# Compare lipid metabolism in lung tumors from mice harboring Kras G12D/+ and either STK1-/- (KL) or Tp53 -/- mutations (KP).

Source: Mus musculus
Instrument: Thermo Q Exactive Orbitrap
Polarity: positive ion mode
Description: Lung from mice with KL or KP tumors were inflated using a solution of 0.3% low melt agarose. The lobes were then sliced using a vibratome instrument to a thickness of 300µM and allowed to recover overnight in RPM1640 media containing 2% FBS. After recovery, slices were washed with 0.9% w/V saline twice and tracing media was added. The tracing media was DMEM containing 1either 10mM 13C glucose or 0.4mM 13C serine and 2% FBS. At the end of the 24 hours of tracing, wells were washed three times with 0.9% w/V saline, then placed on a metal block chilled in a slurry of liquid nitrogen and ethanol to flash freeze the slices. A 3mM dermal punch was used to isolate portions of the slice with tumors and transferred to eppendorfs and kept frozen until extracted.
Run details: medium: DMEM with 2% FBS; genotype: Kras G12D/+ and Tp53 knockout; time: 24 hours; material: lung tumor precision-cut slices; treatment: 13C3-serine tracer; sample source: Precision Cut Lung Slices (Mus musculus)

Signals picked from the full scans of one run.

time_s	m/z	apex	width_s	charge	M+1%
851	718.641	1.4e6	17	-	-
851	1292.217	1.3e6	5	1	97
851	876.683	1.0e6	8	1	47
851	954.750	8.7e5	14	-	-
852	906.259	6.9e6	5	1	74
852	677.654	2.1e6	5	1	41
852	892.864	8.6e5	14	-	-
852	691.659	8.5e5	10	-	-
852	818.663	6.9e6	9	1	60
852	928.832	5.7e6	33	-	-
852	636.655	2.4e6	7	-	-
852	647.561	1.4e6	6	-	-
852	623.503	7.0e5	12	-	-
852	856.678	6.5e5	9	-	-
853	570.545	4.2e6	6	1	40
853	890.722	2.1e6	14	-	-
854	622.578	3.9e6	6	1	49
854	553.519	3.4e6	5	1	43
854	1303.294	1.5e6	4	1	87
854	612.607	4.2e6	7	1	49
854	686.584	3.3e6	6	1	44
854	1325.276	1.3e6	4	1	102
855	828.683	1.9e6	16	-	-
855	708.680	1.7e6	7	1	33
855	1556.391	7.2e5	5	1	73
855	864.729	6.7e5	5	-	-
855	692.664	6.2e5	13	-	-
855	815.553	7.9e5	41	-	-
855	1580.381	6.4e5	13	-	-
856	707.677	2.8e6	12	-	-
856	920.753	1.4e6	9	-	-
856	1578.374	1.0e6	14	-	-
856	872.638	8.0e5	43	-	-
857	652.660	3.4e6	6	-	-
857	941.742	1.1e6	17	-	-
857	893.867	9.6e5	20	1	73
857	1576.366	7.6e5	12	-	-
857	929.835	4.0e6	21	-	-
857	654.666	3.8e6	10	-	-
857	674.629	6.2e5	5	-	-
